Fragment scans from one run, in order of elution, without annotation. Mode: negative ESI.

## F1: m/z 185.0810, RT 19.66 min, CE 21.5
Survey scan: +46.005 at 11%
55.8985; 4.4
71.0375; 21.4
113.0957; 4.2
123.0798; 4.6
125.0955; 17.2
138.8895; 6.3
139.8883; 7.2
140.8988; 51.8
141.0908; 55.3
141.9042; 6.2
156.8938; 100.0
185.0813; 42.0

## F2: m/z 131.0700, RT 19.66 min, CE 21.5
67.0479; 7.0
70.0682; 26.5
70.0725; 41.3
85.0643; 20.6
87.0436; 61.1
99.9243; 52.3
113.9249; 100.0
131.0699; 52.0

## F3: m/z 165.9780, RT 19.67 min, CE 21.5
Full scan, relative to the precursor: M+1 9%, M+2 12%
95.0904; 1.6
165.9780; 100.0

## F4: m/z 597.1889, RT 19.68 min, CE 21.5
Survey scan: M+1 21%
100.9323; 17.6
112.9843; 12.0
115.9194; 42.7
151.8310; 3.2
158.9744; 100.0
553.6690; 4.4

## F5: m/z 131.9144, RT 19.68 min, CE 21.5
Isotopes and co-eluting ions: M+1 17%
71.0520; 4.9
99.9244; 7.7
100.9323; 5.1
115.9193; 100.0
116.9266; 2.0

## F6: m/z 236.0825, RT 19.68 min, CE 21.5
63.0082; 11.7
80.8781; 8.6
91.9294; 20.7
103.9187; 32.8
122.8769; 9.3
135.9932; 9.9
145.9296; 20.3
174.0087; 24.1
176.0244; 69.0
178.0398; 100.0
190.9277; 19.0
190.9984; 10.9
203.9404; 17.6
204.9402; 26.9
236.0829; 18.3

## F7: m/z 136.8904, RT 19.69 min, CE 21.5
77.1032; 2.8
93.0331; 28.2
136.8905; 100.0

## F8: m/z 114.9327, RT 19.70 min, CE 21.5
68.9942; 22.5
71.0123; 1.7
97.9298; 10.8
99.9243; 74.7
114.9327; 100.0

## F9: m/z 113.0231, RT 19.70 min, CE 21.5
68.9942; 100.0

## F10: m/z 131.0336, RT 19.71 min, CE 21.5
85.0283; 6.8
85.0644; 21.3
87.0436; 53.7
89.9526; 7.0
99.9243; 26.9
113.0231; 9.8
113.9248; 100.0
131.0335; 29.0

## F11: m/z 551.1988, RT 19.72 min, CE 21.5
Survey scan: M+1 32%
68.9942; 9.6
112.9842; 100.0
144.1553; 2.2
453.6788; 2.4

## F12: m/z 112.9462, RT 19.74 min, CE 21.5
68.9942; 100.0

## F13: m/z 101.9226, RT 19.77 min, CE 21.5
99.9243; 100.0
101.9225; 72.7

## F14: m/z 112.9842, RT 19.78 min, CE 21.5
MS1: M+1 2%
68.9942; 100.0
112.9842; 8.8

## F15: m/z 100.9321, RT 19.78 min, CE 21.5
99.9243; 36.2
100.9020; 0.6
100.9246; 35.5
100.9321; 100.0
100.9663; 0.7
101.0229; 0.7

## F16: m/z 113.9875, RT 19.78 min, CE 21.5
57.0331; 2.9
59.0486; 5.9
68.9942; 100.0
69.9976; 87.6
97.9299; 15.5
113.9876; 17.5

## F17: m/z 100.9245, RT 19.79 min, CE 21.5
99.9243; 34.0
100.8983; 0.7
100.9246; 35.0
100.9321; 100.0
101.0233; 0.5

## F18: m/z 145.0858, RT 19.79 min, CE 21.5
83.0488; 6.0
99.0801; 2.8
99.9243; 6.3
100.9321; 51.1
101.0592; 5.8
101.9321; 5.5
115.9193; 100.0
116.9195; 9.3
116.9273; 3.9
145.0860; 4.0

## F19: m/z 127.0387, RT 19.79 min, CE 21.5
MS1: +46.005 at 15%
52.8935; 32.7
52.9775; 35.7
83.0488; 100.0
95.9041; 35.6
127.0389; 88.5

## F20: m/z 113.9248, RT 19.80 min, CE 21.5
57.0331; 1.7
59.0485; 3.3
68.9942; 79.8
69.9976; 79.3
70.8883; 6.6
97.9297; 11.3
113.9248; 100.0

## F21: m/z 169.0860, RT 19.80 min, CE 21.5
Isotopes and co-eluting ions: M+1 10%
53.0040; 2.8
71.0487; 9.6
97.0643; 4.3
123.0801; 3.9
125.0596; 9.3
125.0959; 100.0
141.0910; 4.2
169.0859; 38.6

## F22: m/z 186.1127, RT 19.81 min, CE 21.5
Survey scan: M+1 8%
57.9331; 1.9
77.0729; 1.9
111.8983; 1.8
125.0958; 65.2
127.8885; 3.7
139.8879; 2.1
141.9040; 4.4
142.8968; 12.1
158.8920; 21.5
169.0857; 3.3
186.1127; 100.0

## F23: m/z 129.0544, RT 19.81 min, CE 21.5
72.8852; 16.0
85.0279; 100.0
99.9244; 69.1
101.0230; 53.7
129.0545; 54.1

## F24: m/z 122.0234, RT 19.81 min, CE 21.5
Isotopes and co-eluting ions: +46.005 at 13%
94.0282; 38.9
99.9969; 4.7
122.0234; 100.0

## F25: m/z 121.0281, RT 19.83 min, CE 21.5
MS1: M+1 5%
70.8189; 5.1
70.8231; 8.4
73.4081; 2.1
83.2415; 2.4
94.0285; 6.0
101.5375; 2.1
115.8187; 2.2
121.0281; 100.0

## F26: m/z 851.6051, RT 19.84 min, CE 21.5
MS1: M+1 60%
90.9070; 80.3
122.9686; 78.6
290.9727; 100.0
366.7543; 85.9

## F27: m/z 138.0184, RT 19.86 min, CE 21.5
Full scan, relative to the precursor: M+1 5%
54.0372; 2.1
68.9999; 57.0
69.0041; 10.9
98.9626; 2.3
108.0203; 11.6
111.0073; 5.5
138.0184; 100.0

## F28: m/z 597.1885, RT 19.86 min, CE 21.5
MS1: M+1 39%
70.9378; 14.7
100.9322; 15.9
112.9842; 13.3
115.9194; 47.8
118.8487; 2.6
136.1287; 3.3
158.9744; 100.0

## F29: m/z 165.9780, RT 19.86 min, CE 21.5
56.9090; 1.8
60.0723; 2.1
71.0521; 10.8
88.8686; 2.2
102.9077; 2.2
156.9161; 2.2
165.9780; 100.0

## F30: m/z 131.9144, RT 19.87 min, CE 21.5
99.9245; 6.6
100.9321; 7.0
115.9193; 100.0

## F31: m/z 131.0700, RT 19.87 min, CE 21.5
58.9141; 5.8
71.0341; 10.8
71.0382; 28.0
85.0642; 19.8
87.0438; 57.0
98.9377; 7.3
99.9245; 36.7
100.1290; 7.4
113.9248; 100.0
131.0698; 34.8

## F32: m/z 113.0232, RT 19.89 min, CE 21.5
68.9942; 100.0

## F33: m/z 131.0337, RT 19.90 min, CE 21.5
69.0332; 5.6
85.0644; 25.8
87.0437; 45.6
97.0597; 5.3
99.9244; 36.3
113.9248; 100.0
131.0340; 24.4

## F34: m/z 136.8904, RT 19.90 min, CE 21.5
50.9291; 2.0
93.0331; 18.6
93.0440; 3.4
136.8905; 100.0

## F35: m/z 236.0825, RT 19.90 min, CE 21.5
81.0394; 9.2
90.1090; 8.8
91.9299; 22.3
98.9372; 8.4
103.9187; 24.1
145.9295; 9.5
174.0084; 30.4
176.0243; 77.9
178.0399; 100.0
190.9280; 15.5
194.0354; 11.0
203.9404; 32.2
204.9404; 13.7
219.1703; 21.5
236.0830; 28.1

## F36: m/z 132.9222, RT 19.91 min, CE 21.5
100.9321; 8.6
115.9193; 100.0
116.9196; 5.1
132.9221; 20.0

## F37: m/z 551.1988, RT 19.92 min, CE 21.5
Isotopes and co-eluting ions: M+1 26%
68.9942; 9.8
112.9842; 100.0
140.0544; 2.3
170.1597; 2.1
317.3729; 2.3

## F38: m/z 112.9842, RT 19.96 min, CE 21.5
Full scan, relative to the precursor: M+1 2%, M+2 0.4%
68.9942; 100.0
112.9842; 9.8

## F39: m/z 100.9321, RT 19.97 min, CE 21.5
71.0854; 1.3
71.0896; 1.0
83.9291; 0.5
100.9321; 100.0

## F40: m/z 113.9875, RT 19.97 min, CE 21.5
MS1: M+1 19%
57.0331; 2.8
59.0486; 4.4
68.9942; 100.0
69.9976; 83.8
97.9238; 2.7
97.9298; 17.0
113.9875; 17.6

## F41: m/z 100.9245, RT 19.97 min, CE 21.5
99.9243; 34.3
100.8984; 0.6
100.9245; 35.3
100.9321; 100.0

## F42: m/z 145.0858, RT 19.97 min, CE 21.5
83.0487; 4.6
99.9241; 6.7
100.9321; 59.4
101.0593; 6.5
101.9324; 7.4
115.9193; 100.0
116.9193; 9.9
116.9271; 4.3
145.0855; 3.8

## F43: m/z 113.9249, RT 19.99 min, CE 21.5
57.0331; 1.9
59.0487; 1.9
68.9942; 68.4
69.9976; 66.0
97.9298; 9.2
113.9248; 100.0

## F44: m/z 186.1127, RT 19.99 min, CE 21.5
70.8913; 8.4
125.0959; 62.0
127.8878; 2.9
131.9770; 1.9
141.9039; 2.5
142.8970; 11.1
157.1768; 2.4
158.8918; 21.4
186.1126; 100.0

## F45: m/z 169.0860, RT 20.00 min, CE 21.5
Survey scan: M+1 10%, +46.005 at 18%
69.0326; 2.9
70.9327; 17.1
70.9362; 3.6
71.0487; 9.4
83.0489; 5.2
97.0643; 5.8
125.0595; 11.3
125.0958; 100.0
149.1884; 3.0
169.0861; 42.3

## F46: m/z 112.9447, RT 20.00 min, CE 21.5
68.9942; 100.0

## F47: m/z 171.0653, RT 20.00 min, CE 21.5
53.0109; 6.7
60.9966; 6.1
111.0804; 7.4
127.0750; 100.0
127.1115; 13.8
143.9292; 6.5
171.0656; 38.3

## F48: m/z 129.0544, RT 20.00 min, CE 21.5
84.9374; 17.9
85.0280; 100.0
99.9245; 54.6
101.0230; 23.4
129.0538; 19.9

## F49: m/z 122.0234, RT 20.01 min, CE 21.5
50.1039; 3.9
51.4856; 4.1
53.6941; 4.5
61.1528; 3.6
70.5407; 33.1
91.6721; 3.9
94.0283; 30.8
122.0235; 100.0

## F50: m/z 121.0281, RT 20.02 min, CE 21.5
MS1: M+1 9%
63.0542; 1.9
94.0282; 6.9
105.0403; 2.0
121.0282; 100.0

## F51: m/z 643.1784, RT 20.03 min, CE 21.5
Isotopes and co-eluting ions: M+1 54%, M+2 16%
100.9323; 15.4
115.9193; 45.0
121.0587; 2.9
158.9744; 100.0
296.3635; 3.1
356.2398; 3.2
460.8582; 4.0

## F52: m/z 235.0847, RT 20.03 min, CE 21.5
57.9785; 19.4
89.9241; 24.3
90.9317; 42.7
102.9321; 29.2
128.9852; 22.5
145.0158; 100.0
146.9589; 29.6
159.8832; 36.0
160.8923; 27.3
161.8919; 19.8
173.0111; 34.7
189.9458; 19.0
202.9386; 87.5
203.8978; 18.5
203.9416; 22.2
235.0827; 28.7

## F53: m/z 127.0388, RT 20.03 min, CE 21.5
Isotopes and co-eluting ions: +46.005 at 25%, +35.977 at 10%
69.9324; 100.0
69.9367; 32.9
83.0489; 31.6
127.0388; 24.5

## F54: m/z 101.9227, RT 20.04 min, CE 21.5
99.9243; 100.0
101.9226; 71.2

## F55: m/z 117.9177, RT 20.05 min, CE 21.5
99.9243; 100.0
100.9243; 13.5
101.9226; 4.2
117.9177; 36.2

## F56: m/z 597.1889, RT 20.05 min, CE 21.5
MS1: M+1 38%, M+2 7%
71.0528; 13.4
100.9322; 16.9
112.9841; 11.2
115.9193; 52.1
158.0961; 2.6
158.9744; 100.0
168.0080; 2.5
215.2226; 2.8

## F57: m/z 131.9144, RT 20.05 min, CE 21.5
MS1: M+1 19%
99.9244; 6.2
100.9320; 5.6
115.9193; 100.0

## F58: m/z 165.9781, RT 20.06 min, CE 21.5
94.9623; 1.9
122.0594; 2.4
165.9779; 100.0

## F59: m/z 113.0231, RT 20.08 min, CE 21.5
68.9942; 100.0

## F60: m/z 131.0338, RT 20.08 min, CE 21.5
59.0121; 6.7
69.0329; 8.1
85.0643; 17.8
87.0437; 47.2
90.0263; 5.4
98.9372; 5.9
99.9242; 22.7
113.0238; 6.0
113.0590; 5.6
113.9249; 100.0
131.0337; 26.8

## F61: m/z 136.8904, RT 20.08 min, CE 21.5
68.0866; 2.1
93.0331; 22.9
108.0201; 3.0
136.8905; 100.0

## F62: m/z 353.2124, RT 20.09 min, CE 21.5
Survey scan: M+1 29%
58.8878; 2.3
123.8827; 2.4
141.9910; 2.6
144.9465; 3.0
156.9777; 2.8
171.0521; 2.5
353.2122; 100.0

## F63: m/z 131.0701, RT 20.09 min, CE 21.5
85.0644; 23.5
87.0437; 48.9
99.9241; 41.6
113.9249; 100.0
131.0701; 30.7

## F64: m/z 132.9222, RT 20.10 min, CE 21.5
100.9322; 6.8
115.9193; 100.0
116.9195; 4.2
132.9221; 19.0

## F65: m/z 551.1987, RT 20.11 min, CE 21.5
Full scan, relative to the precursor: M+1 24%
68.9942; 9.4
71.0194; 8.4
112.9842; 100.0
177.2059; 2.0

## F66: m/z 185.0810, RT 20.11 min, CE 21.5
97.0644; 4.7
123.0800; 7.3
125.0960; 18.3
127.8877; 5.1
139.8894; 4.5
140.8987; 66.2
141.0909; 76.6
141.9036; 6.3
156.8937; 100.0
185.0812; 44.8

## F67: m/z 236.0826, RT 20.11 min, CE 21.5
71.0011; 19.1
71.0054; 34.3
91.9299; 32.5
103.9187; 33.1
107.9247; 9.1
112.9842; 13.9
135.9925; 11.8
145.9297; 13.8
162.8929; 10.4
174.0087; 19.8
176.0243; 73.1
178.0397; 100.0
190.9281; 10.1
203.9398; 24.7
204.9396; 24.0
236.0838; 14.7

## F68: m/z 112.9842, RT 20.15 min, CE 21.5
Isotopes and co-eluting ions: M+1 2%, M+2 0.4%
68.9942; 100.0
112.9842; 9.8

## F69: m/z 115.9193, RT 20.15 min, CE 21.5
71.1918; 1.5
99.9243; 12.0
115.9193; 100.0

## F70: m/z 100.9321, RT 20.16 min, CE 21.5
83.9292; 0.5
100.9321; 100.0

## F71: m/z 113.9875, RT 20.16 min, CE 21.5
52.9847; 2.0
59.0487; 4.6
68.9942; 100.0
69.9976; 89.6
70.0281; 2.0
97.9298; 16.5
113.9877; 21.1

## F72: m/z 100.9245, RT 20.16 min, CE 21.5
99.9243; 36.2
100.9246; 33.2
100.9321; 100.0
101.0229; 0.6

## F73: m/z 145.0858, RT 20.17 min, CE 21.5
83.0487; 4.6
99.0800; 3.1
99.9242; 6.6
100.9321; 57.3
101.0592; 5.3
101.9324; 7.2
115.9193; 100.0
116.9194; 12.4
116.9272; 3.0
145.0860; 3.8

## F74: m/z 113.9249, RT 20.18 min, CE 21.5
59.0486; 3.7
68.9942; 74.9
69.9976; 70.1
97.9296; 9.2
113.9249; 100.0

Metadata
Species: Solanum lycopersicum
MS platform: Thermo Q Exactive Plus Orbitrap
Strain: Moneymaker
Treatment: hypoxia (48 h waterlogging)
Method: C30 reversed phase, negative mode
Extract: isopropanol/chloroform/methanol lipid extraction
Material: roots
Run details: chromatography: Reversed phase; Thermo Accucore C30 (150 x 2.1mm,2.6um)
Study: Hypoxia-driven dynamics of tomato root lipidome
